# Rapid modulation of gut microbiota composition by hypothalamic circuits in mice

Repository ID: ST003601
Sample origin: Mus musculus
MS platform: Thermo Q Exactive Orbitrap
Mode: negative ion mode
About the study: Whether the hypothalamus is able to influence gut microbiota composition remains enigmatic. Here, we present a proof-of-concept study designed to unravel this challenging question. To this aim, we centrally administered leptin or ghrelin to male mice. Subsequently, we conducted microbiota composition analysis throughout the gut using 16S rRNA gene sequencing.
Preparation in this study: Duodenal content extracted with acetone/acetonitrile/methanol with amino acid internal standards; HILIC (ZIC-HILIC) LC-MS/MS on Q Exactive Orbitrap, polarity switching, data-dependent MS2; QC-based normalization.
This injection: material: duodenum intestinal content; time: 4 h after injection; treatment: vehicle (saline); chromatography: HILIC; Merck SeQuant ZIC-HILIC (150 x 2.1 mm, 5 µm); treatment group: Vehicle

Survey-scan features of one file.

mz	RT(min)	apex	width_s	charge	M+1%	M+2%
243.1713	19.11	7.7e4	35	-	-	-
173.0829	19.11	7.2e4	16	-	-	-
221.8430	19.11	6.9e4	16	-	-	-
99.0096	19.11	6.7e4	16	-	-	-
163.0412	19.11	6.7e4	39	-	-	-
160.0626	19.11	6.5e4	29	-	-	-
84.0097	19.11	6.4e4	22	-	-	-
220.9626	19.11	6.3e4	29	-	-	-
162.8340	19.11	6.3e4	23	-	-	-
170.9453	19.11	6.2e4	170	-	-	-
125.8742	19.11	6.1e4	29	-	-	-
151.0412	19.11	5.8e4	29	-	-	-
162.9835	19.11	5.7e4	116	-	-	-
82.9466	19.11	5.6e4	177	-	-	-
158.0470	19.11	4.3e4	35	-	-	-
415.2706	19.11	3.5e4	26	-	-	-
239.0778	19.17	9.3e4	29	-	-	-
271.2276	19.17	5.0e4	16	-	-	-
224.8276	19.17	4.7e4	32	-	-	-
299.2592	19.17	4.1e4	55	-	-	-
229.1559	19.17	3.9e4	51	-	-	-
154.0521	19.17	3.6e4	16	-	-	-
180.0535	19.17	3.4e4	39	-	-	-
317.8309	19.17	2.5e4	26	-	-	-
91.0277	19.22	3.9e5	42	-	-	-
68.9958	19.22	3.7e5	26	-	-	-
181.9482	19.22	1.0e5	116	-	-	-
136.9111	19.22	4.4e4	13	-	-	-
182.8976	19.22	4.1e4	106	-	-	-
154.0588	19.22	4.1e4	51	-	-	-
218.8764	19.22	3.3e4	19	-	-	-
87.0094	19.28	4.9e5	857	-	-	-
170.8343	19.28	4.7e5	23	-	-	-
172.8311	19.28	2.3e5	23	-	-	-
103.0410	19.28	1.6e5	450	-	-	-
174.8298	19.28	1.0e5	23	-	-	-
160.0415	19.28	4.3e4	103	-	-	-
293.2121	19.28	3.7e4	19	-	-	-
148.9812	19.28	3.7e4	61	-	-	-
286.1408	19.28	3.6e4	129	-	-	-
168.8372	19.33	3.3e5	23	-	-	-
143.8662	19.33	2.0e5	93	-	-	-
197.8528	19.33	2.0e5	19	-	-	-
180.9740	19.33	1.6e5	235	-	-	-
168.8880	19.33	1.3e5	74	-	-	-
195.8559	19.33	1.2e5	23	-	-	-
199.8506	19.33	7.1e4	16	-	-	-
145.9509	19.33	5.2e4	183	-	-	-
224.0420	19.33	3.6e4	29	-	-	-
163.8740	19.38	9.3e4	84	-	-	-
115.0413	19.38	8.1e4	511	-	-	-
209.9496	19.38	8.0e4	87	-	-	-
114.9911	19.38	5.3e4	51	-	-	-
376.2785	19.38	3.6e4	38	-	-	-
172.9866	19.38	3.4e4	42	-	-	-
170.8850	19.38	3.4e4	55	-	-	-
113.0499	19.38	3.4e4	42	-	-	-
437.2917	19.38	3.3e4	13	-	-	-
83.0256	19.44	1.2e5	64	-	-	-
154.9997	19.44	6.4e4	26	-	-	-
127.0050	19.44	3.8e4	51	-	-	-
175.9698	19.44	3.5e4	51	-	-	-
239.9042	19.44	3.4e4	26	-	-	-
164.9485	19.44	3.0e4	29	-	-	-
176.8443	19.44	2.8e4	26	-	-	-
186.8984	19.49	2.0e5	93	-	-	-
182.9971	19.49	1.0e5	161	-	-	-
146.9246	19.49	5.8e4	186	-	-	-
188.9339	19.49	5.1e4	135	-	-	-
160.8980	19.49	4.1e4	29	-	-	-
135.0463	19.49	4.1e4	32	-	-	-
178.9214	19.54	4.2e4	199	-	-	-
170.9453	19.54	4.2e4	67	-	-	-
135.9722	19.54	2.8e4	29	-	-	-
94.9259	19.60	5.5e4	19	-	-	-
141.0318	19.60	5.0e4	129	-	-	-
91.0317	19.60	3.8e4	16	-	-	-
170.0584	19.60	3.3e4	42	-	-	-
173.9665	19.65	4.9e4	58	-	-	-
169.0630	19.65	4.6e4	80	-	-	-
316.9213	19.65	4.4e4	71	-	-	-
243.0100	19.65	4.1e4	29	-	-	-
209.9199	19.65	4.0e4	51	-	-	-
172.0737	19.65	2.9e4	22	-	-	-
142.9830	19.65	2.8e4	22	-	-	-
187.8530	19.70	6.8e4	32	-	-	-
185.0576	19.70	3.7e4	19	-	-	-
198.0891	19.70	3.0e4	19	-	-	-
91.0275	19.76	3.4e5	67	-	-	-
228.9991	19.76	1.4e5	106	-	-	-
124.8923	19.76	4.3e4	84	-	-	-
232.9321	19.76	4.3e4	55	-	-	-
564.5000	19.76	3.5e4	51	-	-	-
136.9111	19.76	3.0e4	26	-	-	-
292.9866	19.76	2.5e4	19	-	-	-
135.9221	19.81	5.7e4	67	-	-	-
130.9935	19.81	4.1e4	83	-	-	-
187.9351	19.81	3.6e4	45	-	-	-
138.8613	19.81	3.5e4	26	-	-	-
172.9423	19.81	3.0e4	22	-	-	-
145.0883	19.81	3.0e4	22	-	-	-
91.0290	19.86	1.2e5	45	-	-	-
91.0269	19.92	2.5e5	16	-	-	-
212.8854	19.92	2.1e5	83	-	-	-
191.8629	19.92	4.7e4	87	-	-	-
238.9321	19.92	3.8e4	74	-	-	-
286.1409	19.92	3.8e4	22	-	-	-
239.9042	19.92	3.5e4	32	-	-	-
689.5392	19.92	2.9e4	45	-	-	-
241.8992	19.97	4.2e5	67	-	-	-
146.0294	19.97	1.2e5	100	-	-	-
245.8947	19.97	7.8e4	77	-	-	-
188.8587	19.97	3.6e4	19	-	-	-
134.0509	19.97	3.6e4	58	-	-	-
136.0527	19.97	3.2e4	35	-	-	-
117.0206	20.02	8.7e5	350	-	-	-
216.8774	20.02	8.5e5	96	-	-	-
68.9958	20.02	3.6e5	109	-	-	-
204.9251	20.02	8.0e4	58	-	-	-
265.9508	20.02	5.2e4	39	-	-	-
154.9999	20.02	4.7e4	45	-	-	-
328.2365	20.02	4.6e4	67	-	-	-
311.2228	20.02	4.1e4	58	-	-	-
170.8851	20.02	3.8e4	16	-	-	-
190.0552	20.02	2.9e4	55	-	-	-
243.8993	20.08	1.9e5	87	-	-	-
231.9439	20.08	1.5e5	90	-	-	-
122.8956	20.08	1.5e5	74	-	-	-
229.0055	20.08	7.7e4	109	-	-	-
187.8711	20.08	7.2e4	32	-	-	-
224.9998	20.08	7.2e4	96	-	-	-
451.2699	20.08	5.0e4	64	-	-	-
137.0467	20.08	3.8e4	93	-	-	-
265.8508	20.08	3.4e4	58	-	-	-
169.0881	20.08	3.4e4	35	-	-	-
256.8221	20.08	3.0e4	32	-	-	-
94.0121	20.13	6.8e4	177	-	-	-
98.0256	20.13	5.5e4	154	-	-	-
267.8474	20.13	3.9e4	29	-	-	-
99.0095	20.13	3.7e4	23	-	-	-
218.8765	20.13	3.2e4	22	-	-	-
260.9159	20.13	3.0e4	29	-	-	-
83.0256	20.18	1.5e5	164	-	-	-
146.0834	20.18	4.0e4	74	-	-	-
229.0058	20.24	6.9e4	61	-	-	-
237.9507	20.24	3.2e4	23	-	-	-
182.9975	20.29	1.1e5	180	-	-	-
189.9324	20.29	1.1e5	29	-	-	-
186.8649	20.29	1.0e5	26	-	-	-
286.9696	20.29	9.8e4	67	-	-	-
213.8837	20.29	8.9e4	23	-	-	-
91.0230	20.29	8.8e4	64	-	-	-
198.9083	20.29	5.8e4	71	-	-	-
220.9628	20.29	3.6e4	23	-	-	-
199.8876	20.35	5.1e4	132	-	-	-
188.9726	20.35	4.9e4	48	-	-	-
242.9436	20.40	3.0e5	58	-	-	-
146.9624	20.40	1.6e5	29	-	-	-
310.9312	20.40	1.0e5	58	-	-	-
185.8461	20.40	8.1e4	35	-	-	-
183.9153	20.40	5.0e4	51	-	-	-
154.8997	20.40	3.9e4	51	-	-	-
172.8312	20.40	3.3e4	55	-	-	-
191.9472	20.45	5.2e5	45	-	-	-
225.9271	20.45	3.2e5	77	-	-	-
208.9368	20.45	2.4e5	61	-	-	-
218.9828	20.45	1.9e5	58	-	-	-
304.9139	20.45	1.8e5	29	-	-	-
259.9335	20.45	1.7e5	55	-	-	-
372.9013	20.45	8.6e4	16	-	-	-
320.8866	20.45	7.3e4	29	-	-	-
178.9499	20.45	6.7e4	26	-	-	-
232.9150	20.45	6.6e4	42	-	-	-
327.9213	20.45	6.0e4	68	-	-	-
208.9540	20.45	4.4e4	32	-	-	-
254.0154	20.45	4.1e4	48	-	-	-
348.9407	20.45	4.0e4	23	-	-	-
164.9283	20.51	2.2e5	55	-	-	-
321.9044	20.51	6.9e4	29	-	-	-
210.9322	20.51	6.8e4	71	-	-	-
389.8917	20.51	3.6e4	23	-	-	-
163.0412	20.51	2.4e4	26	-	-	-
166.9254	20.56	8.4e4	55	-	-	-
235.9727	20.56	8.4e4	61	-	-	-
128.8793	20.56	6.3e4	61	-	-	-
269.0881	20.56	3.6e4	55	-	-	-
181.9185	20.61	1.4e5	48	-	-	-
183.8492	20.61	1.0e5	103	-	-	-
276.9237	20.61	6.9e4	77	-	-	-
249.9049	20.61	5.0e4	39	-	-	-
224.0416	20.61	4.5e4	48	-	-	-
155.0474	20.61	3.3e4	71	-	-	-
134.0010	20.61	2.7e4	26	-	-	-
337.8769	20.61	2.6e4	45	-	-	-
91.0281	20.67	4.1e5	35	-	-	-
303.9601	20.67	5.9e4	39	-	-	-
252.9625	20.67	3.7e4	29	-	-	-
91.0149	20.72	1.1e5	51	-	-	-
144.9247	20.72	2.9e4	39	-	-	-
171.1037	20.72	2.8e4	42	-	-	-
